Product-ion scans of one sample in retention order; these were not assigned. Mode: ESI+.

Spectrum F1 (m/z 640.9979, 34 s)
302.0682, 49; 348.9745, 40; 429.0649, 33; 447.0045, 32; 494.9778, 48; 519.5623, 43; 549.4610, 36; 592.8174, 39; 602.0094, 100; 640.9984, 77

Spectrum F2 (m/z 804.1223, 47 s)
181.0838, 20; 183.1015, 100; 184.1003, 21; 185.0071, 7; 437.5328, 7; 491.4906, 6; 492.1534, 8; 530.7836, 5; 644.0087, 26; 645.0078, 7

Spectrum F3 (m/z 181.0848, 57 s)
131.9656, 4; 133.0358, 5; 137.0317, 5; 145.0445, 8; 156.9812, 4; 157.9477, 6; 159.9711, 20; 175.9859, 4; 181.0838, 100

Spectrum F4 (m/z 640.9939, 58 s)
288.9296, 48; 353.0748, 40; 371.9892, 36; 412.0265, 38; 431.0530, 51; 488.0776, 37; 521.9944, 70; 529.5086, 37; 540.0131, 37; 641.0007, 100

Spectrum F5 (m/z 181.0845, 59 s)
90.9474, 14; 119.0504, 7; 123.0403, 8; 127.0608, 7; 157.9762, 12; 159.9684, 21; 161.0670, 8; 168.0377, 8; 171.0630, 8; 181.0832, 100

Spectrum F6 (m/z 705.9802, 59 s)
161.0121, 12; 393.9298, 7; 395.9707, 7; 504.0680, 8; 622.0389, 16; 644.0070, 100; 645.0139, 20; 646.0499, 8; 646.9661, 7; 705.9786, 22

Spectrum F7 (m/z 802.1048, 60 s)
181.0858, 100; 182.0849, 11; 183.0734, 6; 183.1000, 88; 184.1035, 13; 490.5693, 6; 513.8426, 6; 554.9539, 6; 644.0048, 40; 645.0112, 18

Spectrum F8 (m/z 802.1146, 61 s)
181.0855, 79; 182.0854, 17; 183.0996, 100; 184.1085, 11; 185.0551, 11; 427.1367, 11; 523.0675, 13; 622.0266, 22; 644.0251, 21; 645.0176, 15

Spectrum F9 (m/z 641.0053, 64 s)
310.1290, 40; 316.9605, 31; 464.5344, 35; 498.0061, 33; 559.8894, 41; 582.0222, 31; 602.0222, 100; 622.0442, 33; 637.9684, 42; 641.0029, 98

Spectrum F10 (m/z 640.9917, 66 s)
257.0241, 83; 291.0661, 81; 393.9755, 100; 415.9607, 75; 439.0464, 75; 497.6691, 81; 513.0734, 83; 547.6123, 83; 603.0408, 92; 628.9910, 69

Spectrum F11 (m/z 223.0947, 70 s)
149.0968, 7; 170.0348, 10; 170.9812, 8; 181.0623, 6; 199.0114, 6; 200.9543, 11; 205.1249, 7; 207.1942, 6; 219.0176, 5; 223.0957, 100

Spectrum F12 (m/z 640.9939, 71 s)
272.9607, 24; 298.0447, 28; 334.9303, 21; 346.8405, 18; 360.9529, 20; 362.9867, 20; 441.9960, 23; 459.9896, 18; 602.0247, 28; 641.0029, 100

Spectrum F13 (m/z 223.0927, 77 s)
131.9681, 7; 140.0441, 8; 157.0106, 6; 163.0403, 6; 168.0724, 9; 182.9811, 6; 201.0590, 8; 203.0955, 9; 207.0875, 11; 223.0935, 100

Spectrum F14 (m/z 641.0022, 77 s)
210.9133, 21; 223.9235, 14; 435.9861, 13; 477.0653, 15; 578.0457, 14; 581.1348, 14; 582.0114, 22; 602.0229, 24; 622.0294, 23; 641.0005, 100

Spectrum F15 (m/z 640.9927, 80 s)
206.9686, 28; 322.3024, 27; 393.0340, 34; 468.4533, 33; 489.5426, 32; 503.0682, 23; 520.5425, 23; 542.9973, 32; 575.5840, 25; 602.0320, 100

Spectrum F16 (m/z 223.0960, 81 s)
100.9898, 5; 149.1021, 6; 199.0271, 6; 205.0731, 5; 207.1451, 5; 216.9605, 8; 221.0775, 6; 223.0945, 100

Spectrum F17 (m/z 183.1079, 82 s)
115.9743, 39; 119.0843, 31; 125.0580, 85; 128.9369, 60; 141.9541, 81; 147.0883, 57; 159.0256, 31; 162.0061, 37; 165.0914, 100; 177.9797, 33

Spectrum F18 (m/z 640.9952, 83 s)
247.9298, 28; 273.0628, 25; 375.1266, 34; 386.8123, 29; 495.9658, 28; 502.5225, 30; 545.6968, 26; 602.0203, 57; 627.5862, 29; 641.0019, 100

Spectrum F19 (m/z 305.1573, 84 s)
111.1205, 8; 177.0807, 7; 228.9190, 12; 231.9611, 6; 245.1033, 8; 246.9555, 8; 255.0418, 11; 269.9399, 6; 285.9924, 7; 305.1593, 100

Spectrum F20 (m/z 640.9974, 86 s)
147.0014, 15; 275.1548, 14; 276.9879, 13; 324.9274, 15; 454.0030, 15; 479.0464, 21; 553.0939, 14; 602.0292, 48; 602.0763, 15; 641.0062, 100

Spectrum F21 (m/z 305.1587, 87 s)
122.0305, 5; 135.0776, 5; 137.0587, 10; 160.9912, 6; 197.8934, 4; 228.8735, 6; 233.0659, 7; 251.0707, 4; 303.1534, 5; 305.1589, 100

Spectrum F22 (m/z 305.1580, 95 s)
137.0588, 11; 152.9338, 5; 159.9614, 4; 166.0957, 3; 184.0125, 5; 193.0408, 4; 220.9960, 4; 249.9876, 3; 303.1420, 6; 305.1589, 100

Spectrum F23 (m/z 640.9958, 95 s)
254.9211, 35; 290.0110, 52; 361.8632, 35; 453.4978, 47; 458.1700, 40; 518.0807, 40; 547.0084, 44; 572.4899, 39; 602.0206, 100; 639.2413, 35

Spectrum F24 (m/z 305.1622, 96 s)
84.0442, 35; 137.0566, 100; 142.0486, 30; 215.0225, 19; 303.1433, 34

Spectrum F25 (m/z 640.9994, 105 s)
226.0311, 40; 235.9369, 45; 295.1153, 40; 311.0555, 49; 360.9443, 48; 446.5012, 49; 458.9896, 51; 497.0121, 45; 538.0129, 48; 602.0170, 100

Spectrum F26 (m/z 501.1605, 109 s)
116.9835, 9; 169.0396, 9; 178.9540, 8; 185.0466, 7; 240.0203, 8; 241.1406, 9; 250.0377, 9; 419.0102, 8; 441.0555, 13; 501.1617, 100

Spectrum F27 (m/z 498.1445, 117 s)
185.0824, 100; 221.1288, 23; 300.9581, 23; 315.1378, 25; 317.1238, 41; 347.1367, 21; 371.0966, 31; 406.1140, 23; 436.9322, 21; 471.1196, 27

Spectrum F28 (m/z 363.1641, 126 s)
139.0752, 7; 227.0506, 7; 232.0585, 7; 238.0217, 7; 279.1085, 7; 305.1570, 18; 333.3206, 7; 357.1968, 13; 361.2382, 7; 363.1646, 100

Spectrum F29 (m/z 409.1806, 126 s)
197.0160, 8; 212.0155, 10; 236.0611, 8; 274.0772, 8; 278.1102, 9; 340.0772, 9; 365.1452, 11; 391.2059, 12; 393.0457, 9; 409.1797, 100

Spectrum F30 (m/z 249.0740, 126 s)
132.0807, 62; 136.9217, 57; 177.0065, 55; 217.0746, 57; 219.0470, 98; 231.0560, 74; 249.0772, 100

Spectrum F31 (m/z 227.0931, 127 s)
99.0437, 10; 123.0423, 8; 123.0820, 10; 124.1329, 11; 147.1140, 10; 155.0715, 61; 203.0317, 11; 209.0802, 14; 211.1331, 8; 227.0918, 100

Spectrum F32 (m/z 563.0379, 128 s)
84.0542, 7; 252.1305, 6; 293.0146, 100; 294.0322, 12; 295.0252, 7; 297.1424, 7; 307.9876, 6; 309.1265, 6; 311.0258, 11; 561.1997, 7

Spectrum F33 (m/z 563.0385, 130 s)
293.0147, 100; 294.0154, 18; 295.0061, 4; 295.0818, 4; 307.1366, 4; 311.0263, 10; 313.0170, 6

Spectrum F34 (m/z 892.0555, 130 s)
156.0123, 23; 157.0154, 5; 271.0366, 61; 273.0296, 7; 393.9738, 5; 413.9583, 7; 539.9866, 5; 622.0290, 100; 623.0338, 33; 624.0297, 9

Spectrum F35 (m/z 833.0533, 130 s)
235.9792, 6; 271.0370, 6; 284.0516, 7; 293.0139, 100; 294.0166, 13; 311.0233, 13; 344.9925, 10; 563.2087, 6; 705.1148, 8; 741.1571, 9

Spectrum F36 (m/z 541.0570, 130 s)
156.0118, 43; 271.0296, 100; 271.1476, 7; 272.0294, 10; 273.0344, 14; 326.9898, 7; 363.0141, 8; 442.0397, 10; 493.1504, 9; 539.1697, 7

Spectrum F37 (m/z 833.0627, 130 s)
293.0139, 100; 294.0166, 13; 295.0150, 5; 449.3544, 4; 563.0374, 20; 564.0468, 8; 622.0380, 5; 644.0087, 4

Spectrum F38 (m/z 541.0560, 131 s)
156.0125, 48; 271.0335, 100; 272.0356, 16; 273.0356, 9; 304.1896, 5; 337.0304, 4; 366.1372, 5; 377.9386, 6; 539.1689, 6

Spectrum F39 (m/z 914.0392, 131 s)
293.0134, 100; 294.0157, 7; 295.0108, 13; 316.0010, 6; 412.2468, 5; 501.9643, 5; 525.8895, 5; 644.0109, 13; 685.7726, 5; 782.0521, 5

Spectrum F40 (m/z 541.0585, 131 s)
99.0394, 4; 156.0114, 46; 157.0073, 5; 271.0338, 100; 272.0369, 24; 273.0301, 11; 293.0071, 5; 297.0672, 4; 327.0161, 5; 539.2306, 6

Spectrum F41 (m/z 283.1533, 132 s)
151.0383, 6; 153.0528, 6; 156.0101, 7; 173.0555, 6; 240.0593, 8; 265.1352, 14; 270.0349, 7; 270.9837, 6; 281.1268, 10; 283.1512, 100

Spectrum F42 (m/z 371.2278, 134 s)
89.0576, 45; 133.0857, 100; 177.1131, 39; 178.1130, 11; 221.1452, 11; 247.9338, 12; 252.9422, 9; 304.1904, 9; 327.2005, 13; 339.0062, 9

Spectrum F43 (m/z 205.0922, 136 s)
139.0521, 17; 149.1043, 11; 161.0665, 15; 162.0659, 12; 174.0744, 13; 177.0460, 8; 183.0762, 14; 195.0759, 11; 200.9916, 8; 205.0885, 100

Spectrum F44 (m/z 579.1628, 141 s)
175.0432, 8; 215.0671, 11; 295.1465, 9; 327.0891, 10; 331.9677, 8; 424.8669, 10; 434.9820, 8; 499.0080, 8; 502.9581, 9; 579.1671, 100

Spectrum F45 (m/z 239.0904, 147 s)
133.0887, 8; 159.9633, 13; 164.0085, 8; 199.0981, 10; 199.9715, 14; 217.0915, 8; 229.0132, 7; 239.0918, 100

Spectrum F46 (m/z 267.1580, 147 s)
131.0013, 6; 133.1066, 7; 159.0498, 9; 161.0955, 6; 221.0706, 9; 225.0674, 7; 234.0856, 11; 245.0693, 9; 249.1553, 12; 267.1562, 100

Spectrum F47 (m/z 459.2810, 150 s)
89.0606, 100; 131.0569, 13; 131.0746, 16; 133.0851, 93; 134.0888, 23; 135.0925, 14; 177.1130, 90; 221.1377, 42; 265.1640, 14; 459.2749, 65

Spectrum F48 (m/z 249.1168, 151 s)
161.0041, 9; 169.0049, 8; 172.0766, 11; 189.0427, 14; 205.0863, 17; 208.0589, 12; 213.1138, 13; 227.1098, 21; 237.0755, 11; 249.1187, 100

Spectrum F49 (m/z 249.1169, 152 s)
135.0760, 5; 153.0607, 5; 156.0826, 6; 163.0213, 6; 190.0504, 5; 196.0855, 6; 226.1922, 6; 227.1027, 9; 233.0899, 9; 249.1181, 100

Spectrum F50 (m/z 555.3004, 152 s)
109.1054, 4; 137.0544, 4; 250.1217, 6; 343.1173, 5; 353.1725, 5; 359.0332, 5; 366.9284, 5; 491.1385, 5; 553.2383, 6; 555.2993, 100

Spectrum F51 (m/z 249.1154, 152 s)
131.0501, 10; 161.0702, 11; 174.0755, 8; 175.0873, 8; 203.0691, 17; 204.0987, 9; 205.0978, 11; 221.0785, 11; 227.1085, 13; 249.1167, 100

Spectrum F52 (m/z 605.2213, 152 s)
151.0386, 11; 239.0958, 9; 295.1190, 10; 311.1158, 9; 409.1021, 9; 440.6614, 9; 536.5570, 10; 602.7350, 12; 603.2088, 15; 605.2250, 100

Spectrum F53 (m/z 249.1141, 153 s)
126.1015, 7; 137.0514, 9; 145.0889, 6; 169.0655, 7; 178.0794, 7; 207.0200, 7; 219.1238, 7; 227.1068, 9; 237.0872, 6; 249.1174, 100

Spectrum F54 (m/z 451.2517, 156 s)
86.0977, 6; 145.0508, 3; 209.0747, 5; 220.9770, 3; 227.0883, 10; 247.0919, 4; 303.1162, 3; 410.9691, 4; 449.2178, 6; 451.2513, 100

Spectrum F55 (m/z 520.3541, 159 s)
89.0606, 34; 133.0859, 32; 175.0805, 33; 177.1137, 53; 219.1017, 30; 223.0616, 32; 286.9889, 30; 358.9873, 26; 367.9930, 31; 503.3065, 100

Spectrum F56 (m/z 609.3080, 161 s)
245.0703, 10; 261.0508, 8; 284.0779, 11; 308.1377, 8; 340.0845, 8; 381.9544, 11; 447.1413, 11; 476.0019, 9; 477.7508, 8; 609.3113, 100

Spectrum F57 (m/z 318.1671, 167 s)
175.0331, 5; 198.0676, 4; 248.0843, 4; 250.1163, 5; 260.0487, 4; 264.0388, 3; 269.0601, 3; 289.1063, 4; 314.0999, 5; 318.1650, 100

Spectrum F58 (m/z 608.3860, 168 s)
89.0580, 55; 133.0884, 37; 177.1120, 21; 247.0932, 10; 323.1298, 10; 397.2289, 11; 421.1603, 14; 591.3561, 73; 592.3640, 25; 608.3882, 100

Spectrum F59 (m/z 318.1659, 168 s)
87.0428, 5; 89.0594, 5; 123.0925, 6; 129.0768, 9; 137.0619, 6; 146.9957, 5; 203.0271, 4; 261.1173, 6; 269.0514, 5; 318.1657, 100

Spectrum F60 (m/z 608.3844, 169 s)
89.0576, 34; 151.0818, 15; 223.0740, 20; 419.1498, 15; 547.2161, 15; 563.1738, 55; 591.3523, 20; 592.3648, 21; 601.1860, 14; 608.3915, 100

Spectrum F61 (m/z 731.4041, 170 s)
134.0889, 3; 250.0825, 3; 320.1136, 3; 357.0874, 3; 416.8889, 3; 423.1753, 2; 424.1437, 2; 435.1273, 2; 447.1070, 3; 731.4007, 100

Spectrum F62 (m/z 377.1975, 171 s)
167.0238, 5; 261.1331, 5; 273.0896, 8; 301.0851, 5; 305.1670, 5; 319.1107, 6; 338.2277, 5; 341.1105, 5; 374.7011, 5; 377.1978, 100

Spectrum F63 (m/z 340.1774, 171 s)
133.0864, 5; 151.0410, 4; 215.0557, 5; 221.1392, 5; 243.0746, 4; 267.1538, 4; 301.1127, 5; 303.1255, 5; 307.1489, 5; 340.1782, 100

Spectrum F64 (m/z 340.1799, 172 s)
166.0875, 6; 188.1106, 4; 224.0378, 3; 229.0914, 3; 251.0919, 3; 265.0974, 3; 277.0368, 3; 303.1266, 5; 316.0986, 3; 340.1774, 100

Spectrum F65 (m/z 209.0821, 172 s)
118.0403, 7; 133.1109, 11; 147.0402, 8; 148.0490, 14; 149.0287, 7; 149.1289, 9; 152.0407, 11; 177.0618, 41; 181.0856, 12; 209.0821, 100

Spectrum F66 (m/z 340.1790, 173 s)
144.1217, 7; 147.0504, 9; 181.0510, 6; 183.1066, 6; 201.0081, 8; 226.9625, 8; 282.1375, 5; 292.1283, 8; 338.1643, 6; 340.1835, 100

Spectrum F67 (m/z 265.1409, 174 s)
132.0494, 5; 147.0886, 5; 173.0590, 6; 191.0639, 5; 205.0847, 16; 205.1075, 6; 207.0943, 6; 227.0573, 6; 239.1532, 6; 265.1433, 100

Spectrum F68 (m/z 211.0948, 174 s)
139.0944, 13; 145.0335, 8; 147.0453, 6; 148.0477, 6; 153.0530, 4; 164.1137, 6; 171.0382, 12; 195.0244, 5; 205.9794, 5; 211.0937, 100

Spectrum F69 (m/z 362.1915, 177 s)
133.0878, 4; 137.0578, 5; 173.1122, 3; 177.0112, 5; 227.1415, 4; 309.1402, 3; 321.0317, 3; 327.0029, 4; 351.9418, 4; 362.1927, 100

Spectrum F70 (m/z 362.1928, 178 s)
221.0646, 7; 265.1037, 14; 287.0951, 7; 299.0847, 7; 301.1073, 7; 329.0562, 7; 338.1021, 8; 347.9173, 8; 350.0696, 7; 362.1892, 100

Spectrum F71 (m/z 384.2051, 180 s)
99.0454, 3; 199.1362, 3; 217.1059, 3; 223.1113, 3; 226.0638, 2; 248.1849, 3; 277.0672, 3; 289.1535, 3; 382.1925, 5; 384.2047, 100

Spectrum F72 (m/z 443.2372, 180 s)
167.1298, 5; 225.1104, 5; 277.1124, 5; 306.0964, 5; 373.1263, 5; 417.1364, 4; 432.2629, 6; 440.7310, 18; 441.2293, 8; 443.2361, 100

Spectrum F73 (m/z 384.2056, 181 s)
146.9977, 4; 153.0897, 4; 174.0724, 6; 203.0610, 4; 232.0388, 4; 242.1164, 6; 351.0739, 4; 377.6811, 4; 382.2025, 7; 384.2049, 100

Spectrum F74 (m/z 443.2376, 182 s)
231.0618, 5; 247.1393, 5; 259.0625, 5; 268.1298, 5; 331.1720, 5; 346.0396, 5; 383.1376, 4; 440.7320, 33; 441.2319, 5; 443.2370, 100

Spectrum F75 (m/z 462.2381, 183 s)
89.0596, 20; 151.0410, 17; 166.0903, 15; 209.1270, 14; 237.1344, 16; 314.1868, 23; 335.1059, 14; 405.9855, 16; 454.7526, 30; 462.2424, 100

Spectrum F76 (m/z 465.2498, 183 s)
314.1010, 2; 335.2185, 2; 365.1505, 2; 405.2155, 2; 454.7760, 5; 462.2429, 17; 462.7371, 10; 463.2297, 3; 463.2573, 5; 465.2484, 100

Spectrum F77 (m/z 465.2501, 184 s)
133.0851, 4; 232.1246, 3; 454.2643, 5; 454.7622, 5; 455.2597, 4; 462.2396, 19; 462.7415, 12; 462.7848, 4; 463.2444, 5; 465.2508, 100

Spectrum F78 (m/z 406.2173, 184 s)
97.0308, 9; 129.0536, 9; 133.0882, 11; 195.0406, 9; 210.1175, 10; 328.9846, 11; 381.6935, 9; 403.7078, 10; 404.2209, 10; 406.2171, 100

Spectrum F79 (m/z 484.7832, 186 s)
89.0652, 71; 145.0861, 100; 294.9997, 59; 331.0851, 60; 379.0362, 59; 431.9348, 60; 437.2348, 73; 477.7768, 67; 482.2805, 59; 483.2530, 59

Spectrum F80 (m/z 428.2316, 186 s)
152.9902, 8; 177.1129, 11; 181.0869, 7; 188.1054, 11; 204.9746, 8; 230.0228, 8; 405.0991, 8; 406.6874, 9; 426.2200, 9; 428.2303, 100

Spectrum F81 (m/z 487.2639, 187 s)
89.0579, 10; 133.0890, 4; 177.1115, 3; 269.1476, 5; 395.1120, 3; 476.7751, 6; 477.7712, 3; 484.2530, 18; 484.7566, 6; 487.2606, 100

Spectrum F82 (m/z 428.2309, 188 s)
177.0525, 5; 188.1016, 6; 194.1549, 5; 234.0893, 5; 241.0693, 5; 256.9657, 6; 333.1270, 5; 391.7297, 5; 393.2718, 8; 428.2315, 100

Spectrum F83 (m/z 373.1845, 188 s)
197.0073, 7; 203.0620, 7; 231.0910, 11; 245.9353, 9; 247.9493, 13; 288.9804, 7; 297.9976, 14; 349.0050, 14; 350.9966, 9; 373.1875, 100

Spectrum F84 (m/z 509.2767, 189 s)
165.1008, 4; 350.1907, 4; 371.0958, 4; 433.1936, 3; 486.5281, 4; 498.7958, 4; 506.2565, 16; 506.7715, 7; 507.2724, 6; 509.2773, 100

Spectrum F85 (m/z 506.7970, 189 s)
131.0421, 68; 133.0860, 100; 191.0693, 68; 223.0435, 89; 293.0884, 81; 309.1394, 85; 407.1180, 81; 427.0450, 72; 476.1015, 79; 504.2502, 68

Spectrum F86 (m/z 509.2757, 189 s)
269.1526, 4; 365.1478, 4; 384.1292, 4; 401.2251, 5; 448.1065, 4; 498.2881, 7; 506.2630, 12; 506.7835, 7; 507.2715, 11; 509.2763, 100

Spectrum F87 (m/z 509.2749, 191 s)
89.0586, 39; 117.0919, 10; 133.0748, 11; 267.1856, 11; 415.2539, 13; 417.1501, 11; 433.5060, 10; 506.2668, 27; 507.2646, 15; 509.2792, 100

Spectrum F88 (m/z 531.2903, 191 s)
83.0527, 4; 195.0485, 4; 320.0389, 4; 411.2365, 4; 506.2634, 5; 528.2802, 9; 528.3448, 4; 528.7792, 5; 529.2749, 9; 531.2912, 100

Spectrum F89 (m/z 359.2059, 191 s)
83.0860, 19; 107.0261, 9; 141.0780, 13; 147.0456, 9; 187.9819, 12; 229.9133, 14; 333.9483, 8; 341.1566, 9; 357.1936, 16; 359.2060, 100

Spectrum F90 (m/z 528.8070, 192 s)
169.0537, 67; 192.1483, 62; 217.0702, 95; 218.9730, 81; 251.0786, 100; 276.1528, 62; 424.2063, 62; 459.2571, 88; 526.2643, 67; 527.1895, 79

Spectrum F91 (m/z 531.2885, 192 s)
195.0271, 5; 251.1018, 8; 267.0888, 6; 267.8471, 5; 332.1596, 5; 402.0885, 6; 459.2534, 6; 528.2708, 7; 528.7760, 12; 531.2874, 100

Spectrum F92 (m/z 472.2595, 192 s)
123.1229, 9; 177.1128, 10; 178.1140, 9; 253.1512, 10; 276.1568, 11; 287.9343, 8; 443.0786, 9; 469.2409, 13; 470.2534, 18; 472.2578, 100

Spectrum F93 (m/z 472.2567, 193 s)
183.0897, 9; 232.1271, 18; 254.1677, 9; 367.1655, 9; 415.1356, 11; 442.0661, 9; 461.8000, 11; 469.2536, 15; 469.2861, 12; 472.2543, 100

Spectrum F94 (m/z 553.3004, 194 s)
189.0551, 9; 220.0250, 6; 251.0879, 6; 291.1512, 7; 440.8707, 6; 550.2881, 28; 551.2115, 11; 551.3214, 10; 551.7794, 6; 553.3027, 100

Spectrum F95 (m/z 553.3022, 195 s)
89.0588, 5; 133.0854, 11; 335.2037, 5; 437.2145, 5; 489.0472, 5; 550.2930, 6; 550.7922, 5; 550.8242, 7; 551.3217, 11; 553.3056, 100

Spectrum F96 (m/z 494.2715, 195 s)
102.0666, 9; 129.1073, 8; 144.0927, 6; 210.1158, 7; 261.2285, 7; 303.8841, 6; 330.9770, 6; 382.2019, 8; 457.1931, 8; 494.2673, 100

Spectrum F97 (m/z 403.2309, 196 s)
187.0313, 8; 231.0759, 9; 279.0627, 12; 339.0018, 9; 361.8978, 8; 378.9994, 8; 380.2275, 11; 385.1835, 9; 401.2132, 9; 403.2328, 100

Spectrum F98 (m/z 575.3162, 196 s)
133.0824, 9; 181.0968, 9; 233.1628, 9; 275.9305, 10; 368.1969, 10; 454.3151, 11; 555.4772, 11; 564.3251, 17; 572.2979, 28; 575.3131, 100

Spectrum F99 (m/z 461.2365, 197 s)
179.1373, 4; 183.1242, 5; 188.1036, 4; 197.0459, 4; 199.1102, 4; 382.0219, 5; 390.0028, 4; 402.1144, 5; 459.1942, 7; 461.2365, 100

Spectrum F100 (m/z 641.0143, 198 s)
254.0623, 23; 263.0827, 22; 274.9268, 22; 334.1654, 30; 405.1481, 31; 522.4677, 26; 594.8405, 26; 600.7994, 26; 602.0201, 59; 641.0130, 100
